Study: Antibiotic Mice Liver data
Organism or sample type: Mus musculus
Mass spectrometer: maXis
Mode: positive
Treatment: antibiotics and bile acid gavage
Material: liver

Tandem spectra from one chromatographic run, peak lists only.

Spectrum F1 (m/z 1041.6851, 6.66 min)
LARGE [> 25 %]: 496.338, 546.354, 1041.686, 547.356, 497.342
MEDIUM [5–25 %]: 104.107, 184.072, 548.357
SMALL [≤ 5 %]: 498.347, 599.439

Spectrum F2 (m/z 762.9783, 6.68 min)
LARGE [> 25 %]: 104.106, 184.075
MEDIUM [5–25 %]: 518.325, 762.989, 478.333, 185.080, 459.248
SMALL [≤ 5 %]: 519.332, 496.326, 510.355, 622.019, 105.115

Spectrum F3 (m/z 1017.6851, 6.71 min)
LARGE [> 25 %]: 496.340, 184.073, 522.354, 1017.691, 497.344
MEDIUM [5–25 %]: 523.357, 518.322, 104.107, 519.324, 520.336
SMALL [≤ 5 %]: 498.337, 1014.666, 478.329, 625.460, 185.074, 544.328, 524.354, 460.247

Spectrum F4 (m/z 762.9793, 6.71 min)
LARGE [> 25 %]: 184.074
MEDIUM [5–25 %]: 104.108, 496.340, 518.317, 185.079, 146.974, 522.341
SMALL [≤ 5 %]: 504.342, 169.129, 124.998, 173.052, 157.057, 710.109, 521.330

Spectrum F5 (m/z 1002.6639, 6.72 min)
LARGE [> 25 %]: 522.356, 523.358
MEDIUM [5–25 %]: 184.072, 524.357, 520.331
SMALL [≤ 5 %]: 496.345, 480.309

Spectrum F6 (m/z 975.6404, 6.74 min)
LARGE [> 25 %]: 496.341, 497.339
MEDIUM [5–25 %]: 184.072, 498.342, 104.105, 522.368
SMALL [≤ 5 %]: 496.238, 523.367, 544.348, 339.282

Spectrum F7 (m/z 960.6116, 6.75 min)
LARGE [> 25 %]: 480.307, 339.285, 462.303, 184.076
MEDIUM [5–25 %]: 481.315, 340.290, 544.331, 104.106, 522.353, 136.078, 240.101, 129.098, 523.367, 571.355, 572.338, 462.214, 382.097, 211.117

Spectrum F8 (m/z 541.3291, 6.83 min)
LARGE [> 25 %]: 104.107, 485.261
MEDIUM [5–25 %]: 184.072, 504.342, 339.285, 146.980, 541.325
SMALL [≤ 5 %]: 86.096, 504.275, 240.098, 475.214, 505.351, 105.112

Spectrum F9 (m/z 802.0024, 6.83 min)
LARGE [> 25 %]: 104.107, 184.071, 544.339
MEDIUM [5–25 %]: 522.355, 545.353, 485.264
SMALL [≤ 5 %]: 158.976, 349.150, 486.255, 798.235, 184.029

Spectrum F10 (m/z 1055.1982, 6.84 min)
LARGE [> 25 %]: 522.356, 1043.699, 523.360
MEDIUM [5–25 %]: 1044.736, 544.345, 104.106, 1045.704, 589.554
SMALL [≤ 5 %]: 184.071, 504.351

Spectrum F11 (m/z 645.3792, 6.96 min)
LARGE [> 25 %]: 341.305, 188.091
MEDIUM [5–25 %]: 152.069, 342.306, 140.070, 560.338, 206.101, 220.036, 122.058, 542.327, 189.095, 106.064, 294.073
SMALL [≤ 5 %]: 276.058, 134.064, 343.312, 184.074, 170.081

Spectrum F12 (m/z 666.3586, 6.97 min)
LARGE [> 25 %]: 622.026
MEDIUM [5–25 %]: 461.267, 623.021, 540.002, 399.883, 127.065, 461.221, 200.033, 333.715, 362.273
SMALL [≤ 5 %]: 170.080, 462.276, 141.001

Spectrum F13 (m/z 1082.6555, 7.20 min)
LARGE [> 25 %]: 482.325, 483.330, 341.303
MEDIUM [5–25 %]: 464.311, 342.308, 465.310, 421.273, 138.060
SMALL [≤ 5 %]: 206.103, 461.263, 484.331, 483.279, 505.310

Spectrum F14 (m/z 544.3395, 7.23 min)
LARGE [> 25 %]: 184.074, 146.981, 341.302
MEDIUM [5–25 %]: 104.106, 487.277, 105.110, 86.095, 121.069
SMALL [≤ 5 %]: 106.054, 475.218, 185.128, 478.223, 544.338, 137.000, 149.059, 285.289, 103.080, 527.323

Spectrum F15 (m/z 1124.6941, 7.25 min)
LARGE [> 25 %]: 524.369, 184.072
MEDIUM [5–25 %]: 525.382, 341.304, 526.310, 546.363, 104.106, 524.258
SMALL [≤ 5 %]: 287.153, 84.043, 185.066, 185.089

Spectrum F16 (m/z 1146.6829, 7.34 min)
LARGE [> 25 %]: 546.350, 524.372, 547.353
MEDIUM [5–25 %]: 525.370, 487.285, 548.343, 1143.611, 104.108, 184.075
SMALL [≤ 5 %]: 359.263, 547.308, 758.578

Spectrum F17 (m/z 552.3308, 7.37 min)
LARGE [> 25 %]: 184.073, 104.106
MEDIUM [5–25 %]: 524.374, 506.362, 507.368, 185.074, 524.276, 300.024, 284.004
SMALL [≤ 5 %]: 341.305, 302.018, 523.270, 525.377, 521.226, 316.015

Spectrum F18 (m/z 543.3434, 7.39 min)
LARGE [> 25 %]: 104.107, 487.278, 184.072
MEDIUM [5–25 %]: 146.983, 506.359, 488.283, 506.296
SMALL [≤ 5 %]: 341.313, 487.216, 104.080

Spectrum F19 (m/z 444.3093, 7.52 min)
LARGE [> 25 %]: 136.074, 165.053, 123.044, 182.078
MEDIUM [5–25 %]: 119.044, 137.078, 91.056, 165.090, 147.043, 86.097, 163.018, 121.055, 135.118, 187.038, 346.309
SMALL [≤ 5 %]: 166.055

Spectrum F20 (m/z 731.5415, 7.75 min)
LARGE [> 25 %]: 184.073, 377.262
MEDIUM [5–25 %]: 378.273, 98.985, 339.290, 510.674, 104.116
SMALL [≤ 5 %]: 401.240, 141.031, 167.025, 341.154, 445.801, 496.330

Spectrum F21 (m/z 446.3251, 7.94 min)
LARGE [> 25 %]: 136.074, 165.052, 182.083
MEDIUM [5–25 %]: 123.044, 119.050, 147.045, 183.085, 137.073, 91.053
SMALL [≤ 5 %]: 166.057, 107.084, 153.133, 95.080

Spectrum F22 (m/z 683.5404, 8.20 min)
LARGE [> 25 %]: 353.263
MEDIUM [5–25 %]: 354.270, 379.280, 355.271, 313.272, 351.233, 361.200, 184.074, 182.123, 379.155, 157.066

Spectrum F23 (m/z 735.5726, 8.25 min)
LARGE [> 25 %]: 184.073, 379.278
MEDIUM [5–25 %]: 380.287, 185.079, 343.187, 186.079, 264.270, 433.310, 372.293, 288.857, 326.252, 566.938

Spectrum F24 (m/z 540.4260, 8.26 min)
LARGE [> 25 %]: 340.321
MEDIUM [5–25 %]: 283.263, 341.332, 102.091, 340.258, 366.350, 184.156, 104.109, 300.291, 284.273, 143.014

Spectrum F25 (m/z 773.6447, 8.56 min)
LARGE [> 25 %]: 184.073
MEDIUM [5–25 %]: 185.072, 186.076, 146.983, 341.286, 433.912, 338.277, 317.132

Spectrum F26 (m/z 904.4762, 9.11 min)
LARGE [> 25 %]: 283.996, 305.986, 268.003
MEDIUM [5–25 %]: 184.072, 627.552, 904.465, 285.002, 339.289, 342.309, 323.011, 283.947, 599.504, 562.262, 575.492, 266.995, 629.529, 578.242, 269.004

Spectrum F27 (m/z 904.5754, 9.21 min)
LARGE [> 25 %]: 283.996, 305.980, 268.000, 627.534
MEDIUM [5–25 %]: 285.000, 184.070, 306.980, 628.534, 268.998, 605.554, 281.004, 322.021, 86.097, 625.532, 303.986, 307.973, 902.481, 266.994

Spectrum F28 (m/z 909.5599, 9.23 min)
LARGE [> 25 %]: 305.980, 283.993
MEDIUM [5–25 %]: 284.999, 283.016, 267.999, 266.995, 306.984, 184.070, 307.990, 606.274, 341.311, 104.090, 780.571, 905.488, 305.916, 97.102, 285.993, 513.231

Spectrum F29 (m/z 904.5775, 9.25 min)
LARGE [> 25 %]: 305.980, 283.998, 268.002, 627.533, 285.000, 269.005
MEDIUM [5–25 %]: 184.070, 267.266, 281.995, 628.543, 602.237, 603.522, 599.499, 265.987, 305.945, 601.523, 629.558, 605.560

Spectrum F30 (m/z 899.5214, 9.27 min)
LARGE [> 25 %]: 283.997, 268.002, 562.264
MEDIUM [5–25 %]: 184.072, 325.001, 601.524, 599.508, 305.981, 563.265, 286.000, 322.014, 565.248, 579.262, 313.274, 507.240, 597.266, 86.095, 523.227

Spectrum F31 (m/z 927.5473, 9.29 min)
LARGE [> 25 %]: 283.997, 184.072, 324.999, 268.002, 305.979
MEDIUM [5–25 %]: 562.259, 266.994, 627.535, 285.000, 322.013, 588.269, 326.006, 104.107, 282.000, 758.566, 599.500, 890.505, 268.999

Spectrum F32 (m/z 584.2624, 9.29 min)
LARGE [> 25 %]: 299.137
MEDIUM [5–25 %]: 286.128, 300.142, 287.133, 227.116
SMALL [≤ 5 %]: 213.099, 224.103

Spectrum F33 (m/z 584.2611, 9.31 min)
LARGE [> 25 %]: 299.138, 286.130
MEDIUM [5–25 %]: 300.141, 227.115, 287.133, 271.106, 269.105
SMALL [≤ 5 %]: 584.264, 271.141

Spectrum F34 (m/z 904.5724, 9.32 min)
LARGE [> 25 %]: 284.000, 267.999, 305.980
MEDIUM [5–25 %]: 266.994, 286.006, 605.534, 322.008, 269.005, 184.072, 285.005, 257.951, 627.541, 629.547, 306.983, 601.526, 313.296, 606.551, 888.555

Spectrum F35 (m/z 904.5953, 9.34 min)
LARGE [> 25 %]: 283.998, 305.980, 184.071, 268.002
MEDIUM [5–25 %]: 284.999, 322.014, 627.534, 104.105, 602.260, 306.973, 281.988, 628.539, 602.537, 310.021, 564.235, 649.508, 238.088, 563.274

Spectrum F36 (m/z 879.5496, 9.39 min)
LARGE [> 25 %]: 284.002, 268.002, 305.983
MEDIUM [5–25 %]: 284.996, 579.539, 603.537, 306.979, 269.007, 599.498, 578.237, 322.010, 185.072, 323.013, 104.108, 184.073, 307.987, 764.569, 265.988

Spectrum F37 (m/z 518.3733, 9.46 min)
LARGE [> 25 %]: 361.191, 305.131, 417.258
MEDIUM [5–25 %]: 362.195, 306.134, 473.317, 418.253, 249.064
SMALL [≤ 5 %]: 307.132, 300.153, 417.210

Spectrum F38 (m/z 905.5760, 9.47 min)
LARGE [> 25 %]: 283.998, 305.980, 268.007, 627.527
MEDIUM [5–25 %]: 285.000, 625.530, 269.003, 266.995, 628.529, 324.996, 184.077, 341.308, 601.521, 306.979, 281.981, 575.527, 322.006, 599.506

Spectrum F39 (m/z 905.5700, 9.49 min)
LARGE [> 25 %]: 284.000, 305.982, 268.003
MEDIUM [5–25 %]: 284.997, 269.005, 322.010, 627.527, 267.006, 625.510, 605.558, 628.514, 324.025, 627.487, 629.537, 265.983, 305.946, 323.011, 586.262

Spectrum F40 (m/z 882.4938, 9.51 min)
LARGE [> 25 %]: 283.996, 305.981
MEDIUM [5–25 %]: 268.001, 306.983, 265.989, 322.013, 269.998, 601.522, 285.002, 269.002, 578.251, 283.014, 579.524, 324.015, 603.533, 265.251, 880.484, 599.529

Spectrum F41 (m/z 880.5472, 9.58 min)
LARGE [> 25 %]: 283.997, 305.976, 268.004
MEDIUM [5–25 %]: 285.000, 322.015, 184.073, 313.276, 265.985, 323.030, 579.544, 269.004, 270.005, 862.526, 478.335, 578.270, 603.524, 599.491, 506.329

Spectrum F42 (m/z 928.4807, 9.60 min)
LARGE [> 25 %]: 184.072, 283.999, 305.980, 627.533, 267.998
MEDIUM [5–25 %]: 324.999, 928.478, 562.262, 284.999, 306.980, 266.996, 270.000, 588.271, 220.037, 625.518, 506.230, 628.550, 269.002

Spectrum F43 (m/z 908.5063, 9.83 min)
LARGE [> 25 %]: 283.999, 305.983, 268.002
MEDIUM [5–25 %]: 285.000, 322.015, 269.006, 306.988, 184.079, 281.964, 629.543, 577.540, 282.000, 267.957, 564.232, 625.553, 323.008, 394.166, 265.245

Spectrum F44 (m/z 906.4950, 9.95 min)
LARGE [> 25 %]: 284.000, 268.003, 305.984, 184.072
MEDIUM [5–25 %]: 285.003, 104.106, 627.537, 579.514, 322.016, 266.990, 562.245, 306.987, 606.551, 628.535, 607.285, 586.257, 281.966, 623.509

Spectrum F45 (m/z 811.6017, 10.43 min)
LARGE [> 25 %]: 184.072
MEDIUM [5–25 %]: 185.077, 808.590, 807.590
SMALL [≤ 5 %]: 809.586, 807.562, 186.077, 811.596

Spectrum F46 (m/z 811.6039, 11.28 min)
LARGE [> 25 %]: 184.074
MEDIUM [5–25 %]: 146.982, 185.073, 627.523
SMALL [≤ 5 %]: 751.526, 125.001, 628.529, 86.098

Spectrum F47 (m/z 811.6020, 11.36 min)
LARGE [> 25 %]: 184.071
MEDIUM [5–25 %]: 185.073, 186.070, 146.983, 751.502, 408.029, 111.115, 809.720, 124.999, 628.541, 626.575, 750.542

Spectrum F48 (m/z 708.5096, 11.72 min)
LARGE [> 25 %]: 551.324, 495.265, 607.384, 663.452, 608.393, 552.327, 496.265
MEDIUM [5–25 %]: 664.451, 439.196, 553.340, 665.465, 440.206
SMALL [≤ 5 %]: 663.373, 609.400, 608.320, 497.282

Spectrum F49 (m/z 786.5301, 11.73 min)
LARGE [> 25 %]: 184.072, 124.085
MEDIUM [5–25 %]: 663.457, 607.395, 551.334, 86.096, 185.074, 146.983
SMALL [≤ 5 %]: 725.503, 579.551, 602.515, 495.258, 601.521, 552.328, 607.310, 608.397, 408.971, 164.006

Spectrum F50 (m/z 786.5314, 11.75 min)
LARGE [> 25 %]: 124.086, 184.072
MEDIUM [5–25 %]: 607.389, 551.322, 663.443, 664.456, 552.329, 146.986, 125.084, 495.273
SMALL [≤ 5 %]: 339.293, 185.053, 495.222

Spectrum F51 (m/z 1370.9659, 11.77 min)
LARGE [> 25 %]: 708.508, 709.512
MEDIUM [5–25 %]: 664.459, 663.447, 710.513, 377.818, 480.931
SMALL [≤ 5 %]: 711.526

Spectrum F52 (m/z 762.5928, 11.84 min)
LARGE [> 25 %]: 184.072
MEDIUM [5–25 %]: 101.068, 185.080
SMALL [≤ 5 %]: 100.079, 102.091

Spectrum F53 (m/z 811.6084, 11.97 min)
LARGE [> 25 %]: 184.074
MEDIUM [5–25 %]: 146.982, 185.072, 751.538, 86.095, 809.667
SMALL [≤ 5 %]: 80.948, 149.069, 808.578, 488.411
